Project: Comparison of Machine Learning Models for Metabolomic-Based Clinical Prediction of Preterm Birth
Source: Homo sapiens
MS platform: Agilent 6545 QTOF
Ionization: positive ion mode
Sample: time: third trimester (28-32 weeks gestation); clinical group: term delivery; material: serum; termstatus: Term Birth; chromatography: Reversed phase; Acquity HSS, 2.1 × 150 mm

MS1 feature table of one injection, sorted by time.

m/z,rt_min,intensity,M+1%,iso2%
255.192,9.76,3.4e3,-,-
470.367,9.76,3.4e3,27,-
453.244,9.76,1.7e3,27,-
806.581,9.76,1.6e3,48,-
554.874,9.76,1.0e3,-,-
321.261,9.77,9.6e2,-,-
426.341,9.78,2.7e3,24,-
382.315,9.78,1.8e3,20,-
415.287,9.78,1.5e3,-,-
556.349,9.78,4.1e3,22,-
338.288,9.78,1.4e3,19,-
219.195,9.79,6.6e3,12,-
414.785,9.79,3.3e3,-,-
236.221,9.79,2.7e3,18,-
528.409,9.79,2.5e3,30,-
314.340,9.79,1.5e3,-,-
553.871,9.80,3.9e3,58,-
506.294,9.80,1.1e3,-,-
307.166,9.80,6.0e3,16,-
372.346,9.80,1.3e3,29,-
551.393,9.80,1.1e3,71,-
417.263,9.81,5.1e3,43,-
556.851,9.81,2.2e3,-,-
327.212,9.81,1.2e3,-,-
411.270,9.81,1.0e3,-,-
273.109,9.81,6.4e3,12,-
495.255,9.81,1.8e3,26,-
454.291,9.82,3.3e3,29,-
149.023,9.82,1.1e3,-,-
476.273,9.82,9.9e2,30,-
762.555,9.83,2.5e3,36,-
363.176,9.83,1.6e3,23,-
437.193,9.84,5.2e3,22,-
767.511,9.84,4.9e3,-,-
529.380,9.84,1.4e3,26,-
373.197,9.84,1.1e3,-,-
395.249,9.84,4.7e3,-,-
202.590,9.84,2.5e3,25,-
307.187,9.84,9.3e2,-,-
534.336,9.85,6.2e3,48,-
531.858,9.85,5.5e3,56,-
392.772,9.85,1.6e3,-,-
411.197,9.85,1.1e3,-,-
391.163,9.85,3.3e3,19,-
311.197,9.85,1.4e3,-,-
535.338,9.86,1.2e3,-,-
270.315,9.86,1.0e3,-,-
263.197,9.86,9.8e2,-,-
379.207,9.86,2.6e3,19,-
395.751,9.86,1.8e3,-,-
315.230,9.86,1.2e3,-,-
508.337,9.87,1.9e3,32,-
768.514,9.87,1.7e3,-,-
140.068,9.88,3.7e3,-,-
297.146,9.88,1.8e3,28,-
515.312,9.88,1.3e3,56,-
530.320,9.88,1.2e3,34,-
580.290,9.88,1.2e3,-,-
671.446,9.88,1.0e3,-,-
586.307,9.89,2.2e3,24,-
240.098,9.89,1.0e3,-,-
603.297,9.89,1.1e3,-,-
339.213,9.90,1.4e3,-,-
397.233,9.90,1.3e3,29,-
271.187,9.90,1.5e3,-,-
670.944,9.90,1.4e3,-,-
673.422,9.90,1.3e3,-,-
501.332,9.91,1.1e3,-,-
649.433,9.92,1.5e3,-,-
510.347,9.92,3.4e3,37,-
507.367,9.92,1.5e3,-,-
68.993,9.92,1.4e3,-,-
125.986,9.93,2.6e3,-,-
333.166,9.93,1.2e3,-,-
512.323,9.94,6.8e3,51,-
509.845,9.94,6.5e3,19,-
373.237,9.94,1.4e3,-,-
317.207,9.94,1.4e3,19,-
157.083,9.94,1.3e3,-,-
651.409,9.95,2.0e3,-,-
568.335,9.95,1.9e3,36,-
141.958,9.95,1.3e3,-,-
292.654,9.95,1.2e3,39,-
546.354,9.95,5.9e3,27,9
124.087,9.95,1.2e3,-,-
718.529,9.96,2.9e3,36,-
484.383,9.96,1.5e3,35,-
489.338,9.96,4.7e3,33,6
310.156,9.96,3.4e3,21,28
648.931,9.96,2.0e3,29,-
315.194,9.96,1.4e3,-,-
215.106,9.97,1.3e3,34,-
299.161,9.97,1.2e3,-,-
570.354,9.97,3.3e3,35,11
185.588,9.97,2.9e3,24,-
161.096,9.97,2.3e3,-,-
84.959,9.97,1.6e3,-,-
651.911,9.97,1.5e3,40,-
206.101,9.97,1.5e3,33,-
194.593,9.97,1.4e3,29,-
332.221,9.97,1.3e3,-,-
363.156,9.97,1.2e3,-,-
294.205,9.97,1.0e3,-,-
449.147,9.97,1.0e3,-,-
209.117,9.98,2.9e3,-,-
269.137,9.98,1.9e3,-,-
249.183,9.98,1.8e3,20,-
237.112,9.98,1.6e3,-,-
393.158,9.98,1.4e3,-,-
592.336,9.98,1.2e3,36,-
487.832,9.99,7.1e3,-,-
395.202,9.99,1.0e3,-,-
370.257,9.99,2.3e3,24,-
485.355,9.99,1.5e3,-,-
626.918,10.00,3.0e3,60,-
321.166,10.00,1.1e3,-,-
488.835,10.00,1.1e3,-,-
423.197,10.01,2.4e3,20,-
331.187,10.01,5.4e3,17,-
479.319,10.01,1.2e3,55,-
488.334,10.02,3.6e3,-,-
491.313,10.02,1.3e3,-,-
476.273,10.02,7.0e3,20,-
629.397,10.02,3.1e3,60,-
246.623,10.03,3.1e3,24,-
466.822,10.03,9.5e2,-,-
498.255,10.03,9.4e2,-,-
305.208,10.03,9.3e2,-,-
269.208,10.04,1.7e3,20,-
505.310,10.04,1.0e3,70,-
468.297,10.05,7.1e3,45,-
465.819,10.05,5.7e3,51,-
604.905,10.05,3.9e3,61,-
607.383,10.05,3.8e3,64,-
523.250,10.05,2.9e3,29,-
327.193,10.05,1.7e3,-,-
602.427,10.05,1.0e3,57,-
257.151,10.05,9.4e2,-,-
115.075,10.06,4.6e3,-,-
329.207,10.06,3.7e3,19,-
413.228,10.06,2.4e3,22,-
539.317,10.06,2.2e3,37,-
463.341,10.06,1.5e3,-,-
458.286,10.06,1.0e3,-,-
140.067,10.06,3.0e3,-,-
585.371,10.06,2.0e3,38,-
467.259,10.06,1.0e3,-,-
674.503,10.07,3.2e3,31,-
930.541,10.07,1.8e3,39,-
457.305,10.08,1.0e3,-,-
799.979,10.09,1.4e3,90,-
595.255,10.09,1.2e3,-,-
297.146,10.09,5.6e3,32,-
580.290,10.09,3.5e3,-,-
534.292,10.09,2.1e3,43,-
523.297,10.10,2.6e3,40,-
296.145,10.10,2.4e3,33,-
526.301,10.10,2.1e3,48,-
276.633,10.10,1.9e3,34,-
295.643,10.10,1.8e3,-,-
771.964,10.10,1.5e3,83,-
459.246,10.10,1.2e3,-,-
275.633,10.10,1.1e3,38,-
762.978,10.10,5.2e3,78,-
913.604,10.10,1.6e3,44,-
796.971,10.10,1.2e3,75,-
524.298,10.11,5.1e3,43,-
522.795,10.11,2.0e3,51,109
521.329,10.11,1.5e3,-,-
298.144,10.11,2.3e3,-,-
277.631,10.11,9.5e2,31,-
673.445,10.12,9.5e2,-,-
540.318,10.12,3.2e3,51,-
292.654,10.13,4.0e3,32,-
629.416,10.13,2.8e3,26,-
790.994,10.13,2.4e3,96,-
214.216,10.14,2.8e3,16,-
445.312,10.15,1.8e3,-,-
618.245,10.15,1.1e3,-,-
585.389,10.15,6.5e3,26,5
469.299,10.15,1.0e3,-,-
301.640,10.15,9.4e2,-,-
98.984,10.16,3.3e3,-,-
580.434,10.16,2.0e3,35,-
603.297,10.16,1.9e3,-,-
298.176,10.16,1.5e3,27,-
864.623,10.16,1.1e3,-,-
582.892,10.17,4.7e3,59,-
536.414,10.18,3.2e3,31,-
219.210,10.18,1.0e3,-,-
702.442,10.18,9.3e2,88,-
492.388,10.19,4.9e3,23,-
365.265,10.20,3.7e3,17,-
523.250,10.20,1.6e3,30,-
474.642,10.20,9.4e2,-,-
585.373,10.20,4.5e3,57,-
488.982,10.20,9.5e2,-,-
635.432,10.21,6.6e3,29,-
630.477,10.21,2.6e3,33,-
869.578,10.21,1.9e3,47,-
329.208,10.21,1.6e3,-,-
441.328,10.21,1.3e3,54,-
475.959,10.21,1.0e3,83,-
583.895,10.21,1.0e3,-,-
700.467,10.21,9.9e2,-,-
435.292,10.21,9.6e2,50,-
443.806,10.21,5.5e3,49,-
365.192,10.22,5.4e3,17,-
525.265,10.22,1.9e3,26,-
280.654,10.22,3.2e3,36,-
349.161,10.22,1.6e3,-,-
558.401,10.22,1.5e3,60,-
446.786,10.23,3.3e3,-,-
474.306,10.23,1.1e3,-,-
377.191,10.23,2.0e3,-,-
404.335,10.23,1.5e3,24,-
699.965,10.23,1.2e3,-,-
319.223,10.24,4.5e3,20,-
564.360,10.24,1.3e3,-,-
321.240,10.25,1.9e3,-,-
448.361,10.25,4.6e3,23,-
68.993,10.25,1.2e3,-,-
563.357,10.26,6.4e3,52,-
560.879,10.26,6.1e3,54,-
552.361,10.26,1.2e3,53,-
84.960,10.26,1.3e3,-,-
570.354,10.27,1.3e3,37,-
447.286,10.27,1.1e3,-,-
678.454,10.28,1.4e3,45,-
424.271,10.28,6.4e3,41,-
287.197,10.28,6.2e3,18,-
125.986,10.28,2.4e3,-,-
539.869,10.29,1.2e3,-,-
243.135,10.29,3.0e3,18,-
611.302,10.29,2.0e3,-,-
421.793,10.30,4.5e3,43,-
680.430,10.30,1.9e3,58,-
677.952,10.31,1.9e3,-,-
157.083,10.31,1.2e3,-,-
281.210,10.31,1.0e3,-,-
536.890,10.31,1.0e3,-,-
203.599,10.31,1.0e3,-,-
539.368,10.31,4.2e3,-,-
204.138,10.31,3.2e3,14,-
825.552,10.31,2.8e3,41,-
293.207,10.31,1.9e3,20,-
89.507,10.31,1.4e3,-,-
372.273,10.32,1.3e3,25,-
437.192,10.32,1.0e3,-,-
660.486,10.32,1.1e3,40,-
345.166,10.32,9.4e2,-,-
538.866,10.33,7.0e3,-,-
331.223,10.33,2.0e3,24,-
656.441,10.33,1.8e3,-,-
536.388,10.33,1.7e3,-,-
820.596,10.33,1.6e3,40,-
530.352,10.33,9.6e2,-,-
665.441,10.33,1.4e3,35,-
259.631,10.33,1.4e3,31,-
461.284,10.33,9.7e2,-,-
427.244,10.33,9.3e2,-,-
502.289,10.34,2.2e3,27,-
263.197,10.34,9.4e2,-,-
621.415,10.36,2.4e3,29,-
658.417,10.36,2.3e3,69,-
438.296,10.36,2.0e3,30,-
616.461,10.36,1.7e3,33,-
178.088,10.36,1.1e3,35,-
591.406,10.37,4.5e3,30,-
331.187,10.37,5.3e3,19,-
655.939,10.37,2.7e3,-,-
194.593,10.38,4.4e3,25,-
577.390,10.38,3.7e3,27,-
572.435,10.38,2.9e3,29,-
586.450,10.38,1.8e3,-,-
298.346,10.38,1.2e3,22,-
333.166,10.38,1.2e3,-,-
224.093,10.38,9.2e2,-,-
399.174,10.38,1.8e3,22,-
394.327,10.38,1.6e3,27,-
516.853,10.39,6.8e3,52,-
249.184,10.39,1.6e3,-,-
399.780,10.39,1.1e3,-,-
434.753,10.39,1.2e3,57,-
533.364,10.40,6.1e3,24,5
528.409,10.40,4.7e3,27,-
285.152,10.41,1.3e3,34,-
781.526,10.41,4.3e3,-,-
513.340,10.41,1.3e3,33,-
644.261,10.41,9.8e2,39,31
576.408,10.41,9.3e2,-,-
531.351,10.42,3.2e3,29,-
629.312,10.42,1.7e3,28,-
606.306,10.42,1.5e3,33,-
550.314,10.42,1.1e3,67,-
285.203,10.42,9.8e2,-,-
612.322,10.42,3.9e3,29,-
290.639,10.42,1.7e3,32,-
288.640,10.42,1.5e3,40,-
289.640,10.43,4.3e3,39,-
504.341,10.43,3.9e3,22,-
104.106,10.43,3.8e3,-,-
776.571,10.43,2.1e3,42,13
482.359,10.43,5.8e3,20,-
140.068,10.43,3.6e3,-,-
514.375,10.43,1.8e3,51,-
502.325,10.43,1.6e3,36,-
782.529,10.43,1.5e3,-,-
480.343,10.44,2.8e3,25,-
291.192,10.44,1.1e3,-,-
440.357,10.44,6.7e3,21,-
247.226,10.44,2.1e3,-,-
260.656,10.44,9.7e2,-,-
519.331,10.45,6.8e3,51,-
402.258,10.45,3.1e3,-,-
308.278,10.45,2.7e3,21,-
634.428,10.45,2.1e3,44,-
291.252,10.46,2.3e3,16,-
508.335,10.46,1.5e3,-,-
623.300,10.46,1.5e3,38,-
396.330,10.46,5.3e3,23,-
331.223,10.46,4.3e3,19,-
533.147,10.46,1.2e3,-,-
317.208,10.46,1.1e3,-,-
352.304,10.47,4.4e3,18,7
335.278,10.47,2.1e3,23,-
377.204,10.47,5.9e3,16,-
636.404,10.47,3.1e3,62,-
633.926,10.47,3.1e3,-,-
355.223,10.47,1.7e3,21,-
402.759,10.47,1.4e3,31,-
327.249,10.48,1.7e3,23,-
545.377,10.48,1.6e3,29,-
508.664,10.48,1.1e3,-,-
713.443,10.49,1.2e3,46,-
708.486,10.49,1.0e3,33,-
476.320,10.50,3.8e3,26,-
203.106,10.50,3.4e3,14,-
199.093,10.50,1.8e3,-,-
459.293,10.50,1.4e3,33,-
57.069,10.50,1.3e3,-,-
178.580,10.50,1.1e3,-,-
259.063,10.50,9.3e2,-,-
277.179,10.50,3.0e3,20,-
575.332,10.51,3.8e3,32,8
175.111,10.51,1.2e3,-,-
494.840,10.52,7.1e3,50,-
612.415,10.52,2.4e3,40,-
664.460,10.52,1.6e3,32,-
498.321,10.52,1.4e3,-,-
486.326,10.52,1.1e3,-,-
492.864,10.52,9.5e2,-,-
300.089,10.52,9.3e2,-,-
669.416,10.52,1.8e3,36,-
609.435,10.52,1.2e3,-,-
493.654,10.54,1.0e3,84,-
614.391,10.54,4.2e3,66,-
625.391,10.54,2.9e3,30,11
547.379,10.54,2.5e3,-,-
611.913,10.55,4.4e3,-,-
620.435,10.55,2.2e3,38,-
732.544,10.55,2.1e3,-,-
492.361,10.55,1.7e3,-,-
542.424,10.55,1.1e3,35,-
495.307,10.55,1.0e3,-,-
321.239,10.57,1.1e3,-,-
737.500,10.57,5.4e3,33,-
576.408,10.57,2.9e3,33,-
283.223,10.57,1.5e3,-,-
435.209,10.57,1.1e3,-,-
581.365,10.58,3.5e3,31,7
345.202,10.58,1.2e3,-,-
380.244,10.58,1.1e3,-,-
463.265,10.58,1.2e3,-,-
532.382,10.59,2.6e3,33,-
91.007,10.59,1.2e3,-,-
537.338,10.60,4.8e3,26,-
592.879,10.60,3.1e3,37,-
480.631,10.60,9.5e2,77,-
590.401,10.61,3.1e3,35,-
493.312,10.62,5.9e3,27,-
592.378,10.62,5.1e3,23,-
365.135,10.62,2.4e3,23,-
472.827,10.62,6.5e3,52,-
488.356,10.62,1.6e3,28,-
470.349,10.62,1.4e3,51,-
587.422,10.62,1.4e3,-,-
317.208,10.63,1.7e3,17,-
709.451,10.63,1.1e3,95,-
399.197,10.63,9.4e2,30,-
361.234,10.63,5.7e3,15,-
465.257,10.63,2.6e3,21,-
335.182,10.63,2.1e3,19,-
449.286,10.64,5.4e3,22,-
405.260,10.64,5.4e3,22,-
589.900,10.64,4.7e3,-,-
706.973,10.64,1.2e3,74,-
458.298,10.64,1.1e3,-,-
478.979,10.64,1.1e3,-,-
927.620,10.64,9.5e2,-,-
